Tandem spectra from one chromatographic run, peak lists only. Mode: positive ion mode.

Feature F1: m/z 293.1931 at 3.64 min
230.108:999 248.117:261 212.095:220 231.110:158 283.175:133 194.083:115 193.120:107 195.088:106 195.037:100 257.116:100

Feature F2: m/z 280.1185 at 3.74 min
192.065:999 178.052:852 234.113:312 179.056:135 235.121:127 207.057:77 219.064:75 207.013:60 185.135:56 243.013:38

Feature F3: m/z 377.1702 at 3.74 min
234.112:999 178.048:595 235.114:378 193.080:240 245.047:229 192.071:223 284.887:215 251.100:185 210.024:179 253.006:156

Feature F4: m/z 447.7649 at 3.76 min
251.081:999 373.373:971 257.160:896 169.134:765 265.065:744 239.170:703 229.160:675 223.132:634 271.128:599 396.173:572

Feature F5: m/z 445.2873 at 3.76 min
309.024:999 240.102:772 230.136:757 177.055:696 346.172:689 268.100:674 232.093:659 313.202:659 205.084:651 419.239:651

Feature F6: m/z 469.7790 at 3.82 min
306.157:999 315.153:864 262.131:851 321.096:812 431.303:664 452.170:606 218.096:580 467.270:567 257.038:548 298.932:548

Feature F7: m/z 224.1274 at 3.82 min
224.128:999 195.088:284 184.103:149 194.082:128 219.021:109 196.090:80 208.097:69 220.068:38

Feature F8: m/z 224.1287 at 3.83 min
224.130:999 195.090:454 196.088:210 194.082:145 180.063:115 208.030:93 205.014:74 202.217:47 195.928:44

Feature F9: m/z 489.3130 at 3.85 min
189.089:999 201.122:991 311.176:874 204.086:833 286.954:774 391.052:749 275.166:716 309.148:691 294.125:682 318.116:666

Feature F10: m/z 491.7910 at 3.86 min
435.082:999 365.002:963 340.084:954 221.140:918 243.121:882 434.859:864 201.121:855 286.138:855 263.146:837 437.264:837

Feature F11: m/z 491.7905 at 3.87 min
177.109:999 376.186:843 469.753:620 215.135:599 222.148:567 258.105:546 348.036:489 449.133:489 448.074:474 263.142:458

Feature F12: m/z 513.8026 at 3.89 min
221.112:999 208.060:949 416.661:858 312.963:816 403.223:816 239.116:791 434.259:791 267.128:774 390.822:766 371.041:741

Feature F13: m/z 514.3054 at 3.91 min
188.105:999 199.140:718 231.055:692 404.185:679 371.187:647 465.060:601 192.099:581 217.085:575 368.988:575 331.063:562

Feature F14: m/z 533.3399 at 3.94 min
386.468:999 513.789:759 213.133:725 404.193:675 354.850:625 301.146:619 256.114:580 331.179:558 221.133:514 397.162:469

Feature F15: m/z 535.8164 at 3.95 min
534.305:999 375.201:910 513.293:910 475.312:878 453.196:805 513.776:797 265.991:757 334.944:741 500.122:701 298.040:685

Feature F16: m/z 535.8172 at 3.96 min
294.188:999 345.169:892 265.056:761 452.134:730 498.833:723 340.973:707 337.014:661 305.167:638 385.261:630 524.257:623

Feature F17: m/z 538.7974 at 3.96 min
538.797:999 535.313:573 314.025:485 484.810:477 352.147:426 536.316:422 365.043:410 310.152:406 359.135:402 297.979:364

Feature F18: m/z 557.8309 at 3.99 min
443.031:999 221.142:876 332.099:876 188.109:868 430.997:845 381.196:783 513.274:776 435.208:722 408.974:668 199.130:653

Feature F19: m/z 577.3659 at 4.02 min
375.193:999 376.134:863 242.080:792 232.133:785 414.115:771 345.020:763 446.222:657 365.131:635 531.245:635 319.235:628

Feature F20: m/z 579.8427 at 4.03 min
188.104:999 442.487:464 435.411:436 446.114:413 525.284:401 328.067:338 243.080:334 358.077:334 307.159:330 331.184:326

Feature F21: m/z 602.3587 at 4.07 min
412.162:999 533.332:894 498.226:825 410.856:799 463.239:756 600.511:756 566.253:747 257.145:738 353.222:738 346.961:730

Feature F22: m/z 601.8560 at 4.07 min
593.255:999 213.126:947 491.189:929 330.915:912 331.225:868 337.096:771 192.107:754 383.022:754 421.084:745 371.214:736

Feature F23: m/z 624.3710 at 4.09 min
622.040:999 177.107:407 166.090:301 178.124:267 593.487:239 221.062:221 528.363:212 462.882:210 492.089:206 454.033:203

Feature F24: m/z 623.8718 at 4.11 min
622.029:999 461.921:151 567.245:131 258.149:130 243.119:122 217.116:117 294.111:112 468.936:109 422.815:108 199.093:106

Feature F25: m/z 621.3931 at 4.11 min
221.141:999 199.126:723 461.837:682 385.964:648 200.898:627 249.044:606 558.002:606 431.719:593 263.160:586 412.191:579

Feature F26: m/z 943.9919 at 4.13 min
943.992:999 281.181:113 285.970:101 480.484:99 603.123:80 697.228:80 498.485:78 632.515:77 473.007:77 792.710:72

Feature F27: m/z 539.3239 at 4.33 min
411.198:999 161.075:835 430.269:828 435.223:762 480.478:730 409.702:723 479.253:717 337.167:670 383.415:670 486.718:664

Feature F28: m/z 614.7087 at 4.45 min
293.212:999 177.113:417 262.127:342 391.202:300 315.188:284 428.830:228 453.246:222 376.189:220 309.189:218 349.028:209

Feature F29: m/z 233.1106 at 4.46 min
233.112:999 204.954:184 214.058:152 178.963:119

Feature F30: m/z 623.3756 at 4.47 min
201.108:999 379.448:769 475.558:612 609.298:612 385.156:606 299.070:600 530.654:569 177.108:527 393.186:521 540.004:521

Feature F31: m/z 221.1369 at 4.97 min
207.029:999 190.997:489

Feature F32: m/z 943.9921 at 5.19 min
943.990:999 460.175:158 498.485:151 543.269:129 623.884:124 710.055:120 429.036:117 629.964:114 746.248:113 468.278:112

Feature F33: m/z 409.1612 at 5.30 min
409.161:999 220.096:180 265.162:163 336.990:158 262.889:143 205.002:131 351.034:131 344.006:130 224.090:128 341.233:125

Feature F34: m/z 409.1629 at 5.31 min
409.165:999 199.064:73 276.100:63 231.158:61 201.056:61 234.223:60 327.932:58 352.215:58 201.163:51 373.000:43

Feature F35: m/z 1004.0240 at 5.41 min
943.995:999 945.017:291 333.035:198 537.302:184 826.848:178 649.787:165 754.845:165 427.903:161 858.562:161 410.359:159

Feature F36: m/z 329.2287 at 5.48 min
329.229:999 205.072:197 305.127:128 274.901:120 198.074:118 311.271:118 236.936:76 287.345:55 210.806:53

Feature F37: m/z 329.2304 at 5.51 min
329.229:999 275.257:214 258.882:163 171.084:159 219.161:136 254.129:135 183.081:130 321.048:118 202.130:112 313.213:95

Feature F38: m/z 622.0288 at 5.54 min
622.031:999 225.902:169 308.074:142 351.165:133 387.180:111 328.246:105 559.314:105 513.957:100 512.959:98 387.033:91

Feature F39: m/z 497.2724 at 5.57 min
497.272:999 288.140:154 495.276:141 287.033:133 454.942:132 278.197:128 243.131:117 249.011:114 495.364:114 292.984:109

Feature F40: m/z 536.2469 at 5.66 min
476.226:999 536.243:589 416.199:489 214.162:384 477.230:373 184.075:245 296.164:195 356.182:181 417.207:167 187.151:94

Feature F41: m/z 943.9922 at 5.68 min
944.001:999 537.629:223 292.147:179 728.137:172 437.816:155 502.215:152 882.931:137 537.244:135 802.961:135 879.519:132

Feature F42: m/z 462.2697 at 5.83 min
217.107:999 445.240:675 255.160:586 300.020:446 173.081:415 345.152:305 199.100:269 401.213:240 256.159:216 218.108:207

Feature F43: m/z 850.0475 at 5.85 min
808.002:999 437.191:660 438.193:262 809.004:171 306.193:71 669.020:70 809.998:68 415.209:60 728.968:54 535.682:49

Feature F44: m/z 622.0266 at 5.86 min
562.258:999 622.034:501 563.276:326 240.180:217 241.186:198 501.537:166 375.842:155 417.256:124 415.219:123 502.244:119

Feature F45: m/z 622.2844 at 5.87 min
622.284:999 562.265:783 502.245:520 240.172:224 503.237:170 564.259:162 258.183:114 563.260:113 442.216:87 602.302:81

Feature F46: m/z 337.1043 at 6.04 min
337.105:999 303.234:100 164.982:94 240.859:79 327.094:61 258.075:52 327.006:52 224.127:50 317.261:47 268.051:39

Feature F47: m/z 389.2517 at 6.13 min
389.250:999 215.125:297 314.179:144 240.138:141 301.065:131 233.079:126 349.693:121 252.272:119 372.247:117 347.009:116

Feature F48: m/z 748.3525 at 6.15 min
688.336:999 748.352:554 689.330:301 690.382:177 594.338:172 562.944:165 313.044:154 552.999:147 712.175:146 189.014:133

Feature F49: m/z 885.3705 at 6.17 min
885.370:999 825.341:211 304.971:168 694.931:115 827.473:103 765.332:100 423.017:96 706.307:95 832.391:95 556.219:91

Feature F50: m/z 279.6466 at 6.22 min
240.097:999 184.074:538 218.094:290 259.144:260 192.953:255 221.112:247 210.961:214 198.075:199 229.128:187 190.178:179

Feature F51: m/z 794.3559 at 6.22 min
794.358:999 734.337:446 735.334:112 292.204:86 674.305:79 196.123:59 483.256:49 675.299:47 539.308:45 293.213:45

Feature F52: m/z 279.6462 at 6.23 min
240.097:999 184.073:516 241.102:325 181.031:282 185.103:238 265.136:186 225.117:179 270.043:170 177.127:151 277.148:135

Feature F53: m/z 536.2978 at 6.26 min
337.269:999 338.276:231 219.050:220 184.074:211 242.074:167 343.108:165 351.052:165 421.062:157 364.279:154 512.214:144

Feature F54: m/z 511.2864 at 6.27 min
511.285:999 450.098:107 319.215:104 240.118:101 391.916:97 211.114:96 451.235:93 379.844:88 493.955:82 508.273:81

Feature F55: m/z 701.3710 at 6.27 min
701.369:999 562.201:250 539.331:173 326.204:164 333.847:149 495.162:149 306.154:142 561.121:136 412.134:135 563.488:135

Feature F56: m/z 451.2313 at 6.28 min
451.227:999 324.213:207 353.241:137 254.106:115 353.269:112 336.186:97 351.191:92 419.190:92 203.141:85 429.032:84

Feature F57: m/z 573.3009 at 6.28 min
313.277:999 314.280:538 237.059:117 473.185:115 401.385:113 513.141:111 317.068:109 382.901:109 452.935:100 255.206:93

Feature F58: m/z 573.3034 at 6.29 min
313.276:999 513.149:503 314.277:234 276.269:166 473.194:143 335.183:121 277.212:109 281.959:105 424.484:105 410.823:97

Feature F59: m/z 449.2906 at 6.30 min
324.207:999 353.248:954 350.183:828 268.111:428 242.128:286 351.191:222 199.120:151 225.106:149 285.132:141 243.129:139

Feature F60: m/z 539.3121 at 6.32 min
483.248:999 502.328:127 337.272:107 473.196:101 484.250:68 240.097:59 502.262:54 503.333:47 509.773:33 539.307:30

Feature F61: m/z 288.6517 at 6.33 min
240.100:999 184.071:410 224.102:394 271.143:319 255.999:308 270.785:284 257.007:277 196.935:261 274.145:233 287.123:228

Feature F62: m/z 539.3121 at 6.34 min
483.247:999 484.250:105 502.333:104 337.277:96 473.199:65 240.100:55 503.331:38 502.257:34 510.779:26 510.272:26

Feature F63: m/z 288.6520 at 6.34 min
249.183:999 184.075:651 274.012:451 250.106:389 237.994:360 241.108:307 255.209:300 251.183:280 210.967:274 189.038:271

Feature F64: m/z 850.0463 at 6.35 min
807.998:999 483.250:183 809.006:156 480.202:79 783.258:78 322.155:74 543.330:73 175.069:71 632.580:71 788.019:70

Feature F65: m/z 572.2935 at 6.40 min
236.028:999 359.259:170 338.276:165 509.012:146 453.058:130 507.199:120 218.877:116 224.908:113 337.292:113 537.292:113

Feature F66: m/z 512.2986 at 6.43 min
313.275:999 314.274:226 269.960:185 340.282:162 303.211:152 337.278:126 272.096:121 353.138:121 295.993:120 193.114:109

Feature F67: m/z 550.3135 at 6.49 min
337.275:999 338.279:306 378.295:140 342.059:29 228.196:28 509.163:27 263.235:26 379.295:26 440.186:26 248.812:25

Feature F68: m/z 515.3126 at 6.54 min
459.249:999 313.274:130 478.329:94 460.252:73 359.180:58 479.329:48 485.791:43 236.989:35 314.272:34 449.199:32

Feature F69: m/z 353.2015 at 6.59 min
335.192:999 317.179:423 353.205:364 318.180:225 182.115:193 200.127:186 336.191:161 319.176:137 263.130:124 178.081:102

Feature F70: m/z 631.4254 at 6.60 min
335.190:999 353.198:618 317.178:316 336.192:247 354.202:197 337.102:119 371.208:111 318.182:102 337.204:80 180.105:77

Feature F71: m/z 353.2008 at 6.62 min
200.128:999 182.117:628 353.197:505 335.191:492 312.255:381 317.177:380 201.131:338 161.019:276 280.145:204 294.244:184

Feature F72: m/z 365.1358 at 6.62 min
311.124:999 329.140:654 257.217:571 348.160:428 223.916:404 314.999:363 214.219:357 347.146:351 317.159:345 228.232:297

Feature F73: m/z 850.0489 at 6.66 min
807.999:999 809.006:152 575.500:146 590.523:121 675.999:68 297.202:68 518.553:60 571.080:58 817.318:58 655.227:57

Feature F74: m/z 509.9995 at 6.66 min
267.157:999 187.074:174 332.239:126 339.187:114 195.004:112 317.188:107 355.236:107 269.165:105 424.482:104 268.169:101

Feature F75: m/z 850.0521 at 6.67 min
807.998:999 808.998:183 531.247:101 662.456:65 696.867:64 373.223:61 414.199:60 750.392:60 380.905:57 326.767:55

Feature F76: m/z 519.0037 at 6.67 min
184.074:999 504.339:214 258.106:116 339.288:59 373.191:54 222.102:49 305.951:47 209.083:45 433.977:45 461.277:43

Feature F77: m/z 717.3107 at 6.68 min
657.292:999 717.314:881 275.179:441 597.284:371 575.120:189 546.055:176 383.193:163 598.284:161 658.295:157 462.002:150

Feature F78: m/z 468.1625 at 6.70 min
339.051:999 306.058:285 327.282:176 357.027:166 307.064:159 354.213:145 356.042:142 360.852:137 340.054:132 244.115:120

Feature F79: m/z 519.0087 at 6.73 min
184.075:999 504.340:173 424.464:151 459.245:132 245.219:111 463.338:84 212.139:82 503.126:79 234.107:77 276.088:74

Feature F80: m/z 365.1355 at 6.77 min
365.136:999 305.234:183 223.150:182 228.127:158 195.041:144 361.048:134 347.259:133 279.233:130 181.043:126 267.095:126

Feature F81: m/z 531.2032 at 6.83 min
495.226:999 531.204:967 285.100:301 413.149:245 496.227:238 451.325:208 303.115:195 267.095:86 414.149:80 179.103:77

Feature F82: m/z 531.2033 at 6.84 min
531.201:999 495.226:834 496.226:329 413.151:309 303.110:249 267.091:232 285.096:173 451.331:164 452.331:113 226.078:101

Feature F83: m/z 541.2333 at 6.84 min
541.230:999 495.229:767 480.262:719 479.259:379 285.108:257 451.484:145 376.283:141 424.158:141 531.199:133 312.120:109

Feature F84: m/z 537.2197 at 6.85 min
479.267:999 325.238:145 365.135:125 495.227:120 366.137:91 212.071:90 414.155:89 481.262:76 277.221:73 413.146:73

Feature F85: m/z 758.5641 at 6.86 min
184.074:999 575.499:911 576.509:379 350.267:242 239.243:192 577.521:182 637.320:126 496.344:115 513.557:114 240.298:113

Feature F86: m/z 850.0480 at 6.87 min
808.001:999 808.996:228 484.134:90 479.258:77 669.859:71 808.201:60 195.107:55 508.239:53 167.073:53 409.311:53

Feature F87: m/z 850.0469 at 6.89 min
807.998:999 809.031:181 575.499:82 810.012:72 649.406:67 192.065:66 601.498:65 537.148:62 239.243:62 291.215:62

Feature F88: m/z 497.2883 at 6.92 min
497.291:999 353.211:684 371.222:414 326.214:310 184.069:192 229.081:165 273.028:140 320.758:132 325.212:123 373.223:119

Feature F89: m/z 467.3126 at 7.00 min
467.315:999 369.221:92 227.024:91 383.327:78 383.182:78 465.096:70 308.109:67 335.254:67 451.132:67 259.127:65

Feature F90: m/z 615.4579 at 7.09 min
319.224:999 320.225:177 321.238:75 321.204:41 353.195:41 211.140:38 317.200:34 243.115:32 613.108:29 399.168:29

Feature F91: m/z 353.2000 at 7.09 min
353.199:999 335.188:216 241.075:171 223.070:137 259.084:123 224.069:119 336.187:119 287.117:78 337.223:78 258.219:51

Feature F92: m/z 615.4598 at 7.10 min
319.221:999 320.219:184 269.096:165 211.131:127 613.370:108 356.246:107 351.179:105 267.166:95 453.228:91 365.200:90

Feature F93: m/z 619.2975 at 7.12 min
619.298:999 319.228:129 320.225:64 462.753:64 256.069:50 334.198:48 167.998:46 337.122:45 368.198:42 325.138:42

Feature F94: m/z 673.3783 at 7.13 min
255.155:999 401.215:920 173.081:420 445.241:404 211.130:372 273.171:372 575.509:354 217.108:351 345.152:319 576.502:319

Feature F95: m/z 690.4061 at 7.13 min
673.379:999 445.238:456 256.158:389 674.385:378 217.111:277 229.142:272 401.215:272 402.220:234 211.134:224 255.173:212

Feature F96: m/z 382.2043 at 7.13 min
191.140:999 192.144:387 363.913:154 191.171:138 227.021:115 343.163:112 363.113:111 259.088:95 335.222:91 336.190:89

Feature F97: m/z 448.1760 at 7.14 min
404.184:999 247.021:126 232.041:119 284.920:110 296.859:102 290.109:97 413.139:85 286.074:80 387.211:75 337.898:74

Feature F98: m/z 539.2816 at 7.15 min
225.115:999 183.101:481 201.113:271 367.137:223 286.137:176 365.170:176 478.289:159 382.140:148 265.253:136 209.023:126

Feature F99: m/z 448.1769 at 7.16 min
448.177:999 404.183:928 405.192:454 427.354:332 183.116:178 216.147:157 260.071:146 254.168:135 269.195:135 223.201:129

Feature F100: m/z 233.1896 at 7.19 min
233.188:999 217.159:798 218.161:255 202.133:70 187.113:69 201.125:68 189.138:58 203.138:58 203.077:52 156.097:50

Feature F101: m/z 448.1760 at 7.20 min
404.186:999 448.176:711 405.192:316 393.192:175 173.131:127 232.036:116 269.189:112 255.213:112 199.095:89 406.192:77

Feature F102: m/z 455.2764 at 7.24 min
455.277:999 306.177:113 389.245:24 379.173:23 264.132:22 426.318:21 241.200:21 453.297:18 242.204:17 325.144:16

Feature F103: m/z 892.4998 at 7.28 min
467.311:999 468.315:394 448.176:243 449.182:97 450.177:88 404.208:56 469.316:51 403.748:43 467.263:39 243.111:35

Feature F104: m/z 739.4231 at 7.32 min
739.423:999 599.502:111 600.499:60 263.234:47 737.512:39 242.882:36 601.192:32 623.001:32 364.824:30 405.186:28

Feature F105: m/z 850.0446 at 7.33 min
807.999:999 575.515:170 809.000:168 502.346:84 738.817:81 793.382:75 808.255:71 496.992:62 823.037:62 502.989:62

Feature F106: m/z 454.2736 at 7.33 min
239.143:999 240.146:159 397.225:144 323.189:109 310.925:108 212.949:99 329.982:99 319.232:98 420.259:91 441.123:87

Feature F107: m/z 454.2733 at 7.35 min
239.143:999 240.151:124 381.054:85 188.132:84 379.179:80 343.204:80 299.206:71 426.318:65 368.163:61 318.833:56

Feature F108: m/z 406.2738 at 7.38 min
239.142:999 191.141:927 240.146:161 192.149:116 299.193:101 299.012:80 193.146:76 214.101:71 266.170:70 317.024:67

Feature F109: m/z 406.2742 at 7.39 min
191.144:999 239.143:726 240.149:322 192.142:176 311.192:58 267.172:57 358.172:57 223.110:52 389.227:47 324.158:44

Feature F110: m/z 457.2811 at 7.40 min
295.172:999 277.163:689 296.174:195 278.162:108 179.052:99 438.298:85 165.034:71 297.176:67 180.055:58 279.167:38

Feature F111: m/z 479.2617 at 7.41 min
350.154:999 189.052:734 479.263:541 367.136:519 318.163:352 205.030:274 351.157:227 317.150:185 206.035:183 368.141:181

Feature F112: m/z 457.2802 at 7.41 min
295.173:999 277.161:821 179.053:234 296.174:230 278.163:188 279.162:77 297.172:50 165.038:28 438.298:23

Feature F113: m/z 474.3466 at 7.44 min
295.173:999 277.162:731 296.177:240 278.166:158 173.075:106 357.937:65 399.136:64 315.029:62 407.325:60 225.075:59

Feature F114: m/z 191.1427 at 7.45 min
191.140:999 175.110:351 176.122:173 163.112:65 175.172:46

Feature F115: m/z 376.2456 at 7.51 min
376.243:999 316.226:650 264.117:577 204.096:200 339.218:142 265.122:137 199.107:112 361.221:90 317.226:78 357.176:77

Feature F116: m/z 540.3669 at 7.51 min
340.320:999 283.263:313 341.320:269 366.332:181 276.135:131 291.158:120 484.339:89 340.381:83 333.226:72 206.152:71

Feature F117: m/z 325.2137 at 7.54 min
186.216:999 214.095:556 218.186:484 202.047:422 187.230:355 235.134:345 288.160:299 323.347:278 203.103:252 285.174:139

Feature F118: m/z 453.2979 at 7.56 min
453.297:999 184.076:191 267.115:131 207.131:120 271.154:118 200.089:109 295.052:107 236.126:103 428.429:101 213.126:95

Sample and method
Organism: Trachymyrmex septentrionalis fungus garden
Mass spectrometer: maXis
Run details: material: fungus garden; method: C18 reversed phase, ESI, maXis Q-TOF; extract: dichloromethane/methanol
Dataset: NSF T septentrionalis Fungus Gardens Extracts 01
